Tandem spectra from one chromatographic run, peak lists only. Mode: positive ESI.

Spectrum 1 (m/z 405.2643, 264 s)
"mz","height"
"70.0659","6"
"79.1102","7"
"86.0968","9"
"91.9310","7"
"94.9919","7"
"97.0650","24"
"145.1016","7"
"183.1176","10"
"187.1122","9"
"209.1330","47"
"223.1505","8"
"241.1602","12"
"268.1829","12"
"290.9353","7"
"305.7036","7"
"311.1981","11"
"333.2225","33"
"351.2319","55"
"369.2433","100"
"387.2537","32"
"389.9462","7"
"405.2672","57"

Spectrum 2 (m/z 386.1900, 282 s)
"mz","height"
"141.0191","2"
"231.8632","2"
"350.3049","2"
"361.1733","3"
"363.1862","10"
"386.1949","100"

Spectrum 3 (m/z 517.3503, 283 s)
"mz","height"
"51.0504","2"
"86.0968","6"
"95.0865","2"
"445.2786","5"
"503.9081","3"
"517.3550","100"

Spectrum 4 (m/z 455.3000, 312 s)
"mz","height"
"85.0286","18"
"87.2414","4"
"89.6557","4"
"134.4535","5"
"154.2853","5"
"455.2997","100"

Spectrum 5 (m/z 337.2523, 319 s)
"mz","height"
"81.0702","8"
"95.0857","10"
"105.0700","8"
"107.0856","7"
"143.0856","8"
"145.1016","13"
"157.1016","6"
"159.1172","9"
"171.1173","7"
"183.1173","6"
"199.1488","11"
"209.1324","24"
"211.1479","10"
"225.1641","9"
"227.1434","20"
"227.1797","7"
"237.1644","8"
"255.1746","19"
"293.2262","7"
"309.2582","19"
"319.2424","48"
"337.2554","100"

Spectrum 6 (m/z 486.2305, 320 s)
"mz","height"
"64.9385","3"
"64.9660","3"
"97.8556","4"
"193.8692","3"
"264.0821","4"
"355.1729","7"
"371.1711","5"
"380.8040","4"
"387.1592","4"
"427.1985","4"
"445.2039","100"
"446.2109","8"
"463.2146","25"
"468.2242","5"

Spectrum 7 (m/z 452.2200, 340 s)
"mz","height"
"307.1140","7"
"311.2571","14"
"333.1306","7"
"335.1459","20"
"395.1686","5"
"407.1662","4"
"409.1873","8"
"411.1990","49"
"412.2037","7"
"429.2096","100"
"430.2147","13"

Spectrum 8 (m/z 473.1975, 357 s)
"mz","height"
"58.9613","3"
"89.8795","4"
"138.0938","5"
"154.9414","7"
"172.9527","26"
"190.9637","9"
"198.2139","4"
"210.9688","18"
"228.9794","21"
"319.1952","20"
"337.2050","29"
"381.1492","5"
"455.1904","17"
"473.1985","100"

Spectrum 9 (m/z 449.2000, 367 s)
"mz","height"
"136.9317","4"
"154.9416","28"
"172.9525","84"
"190.9629","30"
"210.9684","35"
"228.9786","42"
"246.9896","6"
"261.1483","3"
"301.2563","3"
"313.2069","3"
"388.6850","3"
"393.1734","11"
"431.1909","4"
"449.1979","100"

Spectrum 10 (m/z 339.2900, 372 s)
"mz","height"
"55.0548","30"
"57.0340","25"
"57.0704","20"
"67.0547","31"
"69.0703","53"
"71.0860","13"
"79.0548","11"
"81.0701","43"
"83.0858","46"
"85.1015","7"
"93.0702","20"
"95.0857","43"
"97.1013","32"
"107.0857","18"
"109.1013","22"
"111.1172","10"
"121.1013","25"
"123.1177","8"
"135.1171","24"
"149.1331","13"
"321.2613","12"
"339.2921","100"

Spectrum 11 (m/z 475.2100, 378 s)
"mz","height"
"75.8789","2"
"98.9844","5"
"136.9315","5"
"137.0003","4"
"154.9423","24"
"155.0109","9"
"172.9527","69"
"190.9632","30"
"192.9572","3"
"210.9685","31"
"228.9791","35"
"230.9960","3"
"321.2099","5"
"339.2217","12"
"419.1867","3"
"433.2021","30"
"434.2082","10"
"445.9083","2"
"451.2151","22"
"452.2235","3"
"457.2006","16"
"475.2146","100"

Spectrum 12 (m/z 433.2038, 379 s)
"mz","height"
"136.9313","8"
"154.9419","28"
"172.9527","100"
"190.9634","38"
"192.9581","4"
"198.9689","4"
"210.9683","17"
"211.9757","4"
"212.9846","4"
"415.1944","10"
"433.2041","96"

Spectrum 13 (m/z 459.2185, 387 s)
"mz","height"
"136.9313","6"
"146.9815","7"
"154.9415","18"
"172.9527","76"
"190.9631","27"
"210.9678","10"
"228.9792","3"
"417.2394","3"
"441.2086","29"
"459.2178","100"

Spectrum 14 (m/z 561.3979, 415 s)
"mz","height"
"86.0969","5"
"104.1072","42"
"167.9421","3"
"246.8224","3"
"561.3981","100"

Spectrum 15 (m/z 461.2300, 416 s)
"mz","height"
"58.9653","4"
"107.0860","7"
"126.0219","10"
"136.9315","5"
"154.9417","23"
"172.9525","77"
"190.9632","26"
"210.9690","9"
"224.9859","6"
"227.1436","9"
"230.1305","6"
"240.0513","6"
"269.9576","6"
"337.2541","9"
"443.2250","23"
"461.2360","100"

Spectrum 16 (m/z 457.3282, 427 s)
"mz","height"
"51.9210","3"
"73.9185","4"
"113.0010","3"
"115.0371","4"
"148.0923","4"
"151.1272","4"
"207.2639","3"
"245.9862","3"
"251.9290","4"
"251.9552","3"
"303.1789","4"
"321.2773","40"
"322.2809","19"
"457.3284","100"

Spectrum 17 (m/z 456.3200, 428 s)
"mz","height"
"115.0368","16"
"118.0289","1"
"118.1340","1"
"158.0341","1"
"321.2772","44"
"456.3227","100"

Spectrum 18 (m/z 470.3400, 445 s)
"mz","height"
"321.2771","63"
"322.2797","4"
"470.3378","100"

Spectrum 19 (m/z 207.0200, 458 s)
"mz","height"
"115.9643","100"
"116.9724","6"
"133.9749","46"
"147.1171","3"
"156.9909","5"
"165.9914","7"
"184.0018","16"

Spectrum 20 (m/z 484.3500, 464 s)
"mz","height"
"62.9822","2"
"91.9484","2"
"107.0821","2"
"115.0360","2"
"170.9796","3"
"185.0917","2"
"254.8272","2"
"302.8340","2"
"321.2768","58"
"322.2790","3"
"349.2131","5"
"354.0775","2"
"405.8822","2"
"409.1729","2"
"443.1141","3"
"467.8570","2"
"484.3528","100"

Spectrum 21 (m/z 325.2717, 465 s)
"mz","height"
"62.0605","10"
"67.0546","1"
"81.0701","2"
"177.2127","1"
"325.2718","100"

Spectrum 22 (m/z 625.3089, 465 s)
"mz","height"
"104.1072","17"
"124.9375","10"
"181.2287","3"
"183.8275","3"
"269.0164","100"
"331.1739","4"
"345.1537","5"
"347.1678","5"
"377.1402","6"
"463.2204","63"
"571.0517","3"
"625.3122","14"

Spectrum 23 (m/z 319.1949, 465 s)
"mz","height"
"56.9653","17"
"94.0088","2"
"319.1947","100"

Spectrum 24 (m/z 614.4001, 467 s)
"mz","height"
"55.9350","16"
"72.9376","9"
"90.9478","10"
"104.1071","15"
"129.9717","3"
"151.9769","10"
"165.9717","4"
"183.9822","4"
"229.0670","4"
"242.0609","5"
"250.0660","3"
"251.0728","3"
"275.0729","19"
"276.0799","5"
"277.0887","12"
"278.0976","10"
"289.0890","5"
"295.0993","14"
"330.1282","4"
"332.1443","15"
"334.1593","100"
"335.1650","15"

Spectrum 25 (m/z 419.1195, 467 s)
"mz","height"
"56.9653","11"
"62.9823","12"
"65.9141","6"
"98.9842","7"
"155.0110","9"
"176.9169","15"
"179.9462","8"
"194.9280","13"
"210.9232","8"
"234.9226","8"
"312.9690","10"
"333.1743","31"
"335.1888","7"
"384.3267","7"
"419.1217","100"

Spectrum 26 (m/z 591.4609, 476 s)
"mz","height"
"104.1071","14"
"128.1286","6"
"147.1674","6"
"184.0735","33"
"283.7877","7"
"293.2099","14"
"297.1463","6"
"315.1555","6"
"331.0304","7"
"338.2678","8"
"591.4628","100"

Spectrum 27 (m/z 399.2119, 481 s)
"mz","height"
"57.0705","46"
"80.1057","4"
"86.0967","4"
"86.9607","4"
"399.2122","100"

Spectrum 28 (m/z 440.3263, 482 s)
"mz","height"
"75.0449","3"
"81.8879","3"
"86.9377","3"
"113.0002","19"
"155.0113","4"
"158.0344","13"
"305.2843","13"
"440.3274","100"

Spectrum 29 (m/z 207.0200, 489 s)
"mz","height"
"115.9643","100"
"116.9720","6"
"133.9749","48"
"156.9911","5"
"165.9915","6"
"184.0019","12"

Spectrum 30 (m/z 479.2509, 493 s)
"mz","height"
"62.9823","16"
"73.0684","6"
"124.9381","15"
"156.9644","16"
"207.9896","8"
"304.8781","8"
"322.8228","7"
"438.1031","10"
"447.2258","65"
"479.2516","100"

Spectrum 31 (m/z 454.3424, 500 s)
"mz","height"
"59.0335","1"
"59.9893","1"
"128.8245","1"
"172.0500","17"
"213.0889","2"
"305.2819","13"
"454.3429","100"

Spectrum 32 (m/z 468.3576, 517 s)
"mz","height"
"96.9334","1"
"119.1106","1"
"186.0651","12"
"305.2810","12"
"401.3512","1"
"431.0555","2"
"447.3498","1"
"460.7210","1"
"460.8028","1"
"468.3583","100"

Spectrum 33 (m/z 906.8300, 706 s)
"mz","height"
"90.9767","40"
"158.9644","49"
"226.9519","100"
"294.9398","3"
"362.9281","17"
"430.9147","13"

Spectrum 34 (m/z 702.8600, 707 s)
"mz","height"
"90.9768","49"
"158.9644","56"
"226.9519","100"
"294.9389","4"
"362.9266","12"

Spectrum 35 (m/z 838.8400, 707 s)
"mz","height"
"90.9768","39"
"158.9643","51"
"226.9519","100"
"294.9391","4"
"362.9268","21"
"430.9143","12"

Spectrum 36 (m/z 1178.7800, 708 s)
"mz","height"
"90.9767","31"
"158.9642","38"
"226.9518","100"
"294.9386","3"
"362.9268","15"
"430.9147","13"
"498.9038","3"

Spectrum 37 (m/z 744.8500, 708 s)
"mz","height"
"64.9778","55"
"90.9768","3"
"200.9525","100"
"226.9519","4"
"336.9274","25"
"404.9151","8"

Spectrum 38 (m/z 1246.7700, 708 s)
"mz","height"
"90.9768","27"
"158.9643","37"
"226.9519","100"
"294.9396","4"
"362.9267","16"
"430.9129","13"

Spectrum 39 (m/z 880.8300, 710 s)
"mz","height"
"64.9779","34"
"90.9766","15"
"113.1204","7"
"158.9643","8"
"200.9529","100"
"226.9521","31"
"336.9272","33"
"425.8298","7"
"472.9036","8"
"690.7534","10"

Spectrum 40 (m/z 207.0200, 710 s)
"mz","height"
"115.9643","100"
"116.9723","7"
"133.9748","44"
"156.9910","5"
"165.9913","6"
"184.0018","13"

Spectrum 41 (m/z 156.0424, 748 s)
"mz","height"
"53.9396","9"
"72.9375","70"
"74.0968","18"
"90.9478","40"
"96.9377","6"
"102.9483","8"
"108.9585","7"
"113.9638","100"
"114.9484","5"
"115.9641","8"
"119.9511","3"
"126.9555","11"
"130.0630","12"
"131.9744","70"
"132.9588","25"
"133.9499","6"
"141.9596","6"
"144.9664","12"
"149.9850","8"
"156.0424","85"

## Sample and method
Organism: Mus musculus
Acquired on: Q Exactive
Method: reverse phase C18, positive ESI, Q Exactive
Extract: methanol-water (1:1)
Data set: ABX 3D Mouse Plates 1-16
Tags: 3DMouse
